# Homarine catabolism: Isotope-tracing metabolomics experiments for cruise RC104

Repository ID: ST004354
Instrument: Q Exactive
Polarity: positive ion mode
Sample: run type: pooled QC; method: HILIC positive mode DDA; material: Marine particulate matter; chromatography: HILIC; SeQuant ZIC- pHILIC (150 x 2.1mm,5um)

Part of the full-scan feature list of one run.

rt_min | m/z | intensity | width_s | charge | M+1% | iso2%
5.18 | 129.1024 | 1.1e4 | 32 | - | - | -
5.18 | 221.1366 | 8.2e3 | 55 | - | - | -
5.18 | 150.0267 | 7.4e3 | 51 | - | - | -
5.18 | 242.1580 | 7.0e3 | 143 | - | - | -
5.18 | 243.1374 | 6.9e3 | 12 | - | - | -
5.18 | 225.1962 | 6.8e3 | 94 | - | - | -
5.18 | 290.1710 | 6.6e3 | 59 | - | - | -
5.21 | 142.0693 | 1.2e4 | 19 | - | - | -
5.21 | 73.0403 | 9.0e3 | 50 | - | - | -
5.21 | 187.1442 | 8.5e3 | 92 | - | - | -
5.21 | 85.0515 | 6.9e3 | 28 | - | - | -
5.23 | 112.0621 | 3.1e4 | 16 | - | - | -
5.23 | 215.0892 | 1.3e4 | 37 | - | - | -
5.23 | 115.0505 | 7.6e3 | 23 | - | - | -
5.23 | 109.0513 | 7.6e3 | 22 | - | - | -
5.23 | 96.0561 | 7.3e3 | 21 | - | - | -
5.26 | 219.1340 | 2.7e4 | 79 | - | - | -
5.26 | 141.0596 | 1.7e4 | 25 | - | - | -
5.26 | 344.2989 | 7.5e3 | 79 | - | - | -
5.26 | 158.0438 | 7.1e3 | 19 | - | - | -
5.28 | 198.0796 | 3.7e4 | 28 | - | - | -
5.28 | 349.1441 | 2.1e4 | 20 | - | - | -
5.28 | 260.1509 | 1.6e4 | 39 | - | - | -
5.28 | 147.9594 | 1.3e4 | 188 | - | - | -
5.28 | 141.0722 | 1.0e4 | 25 | - | - | -
5.28 | 179.0353 | 9.3e3 | 23 | - | - | -
5.31 | 212.0741 | 1.1e4 | 54 | - | - | -
5.31 | 145.0782 | 1.1e4 | 6 | - | - | -
5.33 | 231.0840 | 1.2e4 | 23 | - | - | -
5.33 | 400.8875 | 9.0e3 | 159 | - | - | -
5.35 | 316.2846 | 6.8e3 | 20 | - | - | -
5.35 | 73.0848 | 6.6e3 | 23 | - | - | -
5.38 | 148.0967 | 1.2e4 | 19 | - | - | -
5.38 | 146.0812 | 1.1e4 | 47 | - | - | -
5.38 | 610.1841 | 8.0e3 | 91 | - | - | -
5.38 | 181.1628 | 7.0e3 | 132 | - | - | -
5.40 | 217.0889 | 1.3e4 | 46 | - | - | -
5.40 | 211.1694 | 7.1e3 | 127 | - | - | -
5.43 | 129.0660 | 1.0e4 | 62 | - | - | -
5.43 | 144.0656 | 9.5e3 | 22 | - | - | -
5.43 | 304.2482 | 8.6e3 | 205 | - | - | -
5.43 | 186.1854 | 7.8e3 | 80 | - | - | -
5.45 | 156.1384 | 7.7e3 | 41 | - | - | -
5.50 | 258.1701 | 1.0e4 | 51 | - | - | -
5.50 | 213.1468 | 8.0e3 | 36 | - | - | -
5.50 | 140.0213 | 7.2e3 | 28 | - | - | -
5.50 | 172.8836 | 6.8e3 | 16 | - | - | -
5.50 | 302.3053 | 6.5e3 | 23 | - | - | -
5.55 | 172.1526 | 8.7e3 | 111 | - | - | -
5.55 | 94.5461 | 7.6e3 | 119 | - | - | -
5.57 | 81.0454 | 5.8e4 | 79 | - | - | -
5.57 | 116.1073 | 1.7e4 | 41 | - | - | -
5.57 | 143.1544 | 1.2e4 | 110 | - | - | -
5.57 | 399.3581 | 7.6e3 | 45 | - | - | -
5.57 | 340.3485 | 6.7e3 | 49 | - | - | -
5.57 | 198.1126 | 6.5e3 | 71 | - | - | -
5.60 | 143.0815 | 1.1e4 | 38 | - | - | -
5.60 | 272.2584 | 7.5e3 | 143 | - | - | -
5.60 | 213.0946 | 6.8e3 | 22 | - | - | -
5.62 | 215.0886 | 1.4e4 | 13 | - | - | -
5.62 | 165.1388 | 1.2e4 | 181 | - | - | -
5.62 | 170.1289 | 8.0e3 | 23 | - | - | -
5.62 | 199.1693 | 7.0e3 | 13 | - | - | -
5.62 | 245.1497 | 6.8e3 | 58 | - | - | -
5.62 | 354.3365 | 6.7e3 | 43 | - | - | -
5.65 | 117.0662 | 1.5e4 | 50 | - | - | -
5.65 | 216.0204 | 1.4e4 | 38 | - | - | -
5.65 | 358.2335 | 1.2e4 | 24 | - | - | -
5.65 | 111.0669 | 7.8e3 | 112 | - | - | -
5.65 | 206.1905 | 7.1e3 | 16 | - | - | -
5.65 | 489.0100 | 6.8e3 | 20 | - | - | -
5.67 | 199.1110 | 2.9e4 | 10 | - | - | -
5.67 | 131.0429 | 1.8e4 | 33 | - | - | -
5.67 | 427.1081 | 8.4e3 | 29 | - | - | -
5.67 | 165.0703 | 8.1e3 | 33 | - | - | -
5.69 | 277.9220 | 2.8e4 | 49 | - | - | -
5.69 | 300.9978 | 1.9e4 | 49 | - | - | -
5.69 | 209.0520 | 1.8e4 | 52 | - | - | -
5.69 | 225.0295 | 1.6e4 | 39 | - | - | -
5.69 | 399.3946 | 8.5e3 | 26 | - | - | -
5.69 | 240.8843 | 7.2e3 | 26 | - | - | -
5.72 | 293.8958 | 1.6e4 | 32 | - | - | -
5.72 | 436.3422 | 1.4e4 | 22 | - | - | -
5.72 | 197.1286 | 1.0e4 | 205 | - | - | -
5.72 | 257.2224 | 7.1e3 | 22 | - | - | -
5.74 | 192.9446 | 3.7e4 | 45 | - | - | -
5.74 | 202.2166 | 1.0e4 | 28 | - | - | -
5.74 | 154.1187 | 9.5e3 | 26 | - | - | -
5.74 | 196.0825 | 8.1e3 | 14 | - | - | -
5.74 | 284.2948 | 8.0e3 | 185 | - | - | -
5.74 | 106.0655 | 8.0e3 | 10 | - | - | -
5.74 | 93.0219 | 7.8e3 | 52 | - | - | -
5.74 | 155.1179 | 7.6e3 | 171 | - | - | -
5.74 | 324.0737 | 7.5e3 | 23 | - | - | -
5.74 | 223.1078 | 7.0e3 | 32 | - | - | -
5.77 | 139.0520 | 5.8e4 | 13 | - | - | -
5.77 | 123.9410 | 3.5e4 | 69 | - | - | -
5.77 | 400.2442 | 9.2e3 | 27 | - | - | -
5.77 | 217.1588 | 8.3e3 | 51 | - | - | -
5.77 | 145.9855 | 7.4e3 | 7 | - | - | -
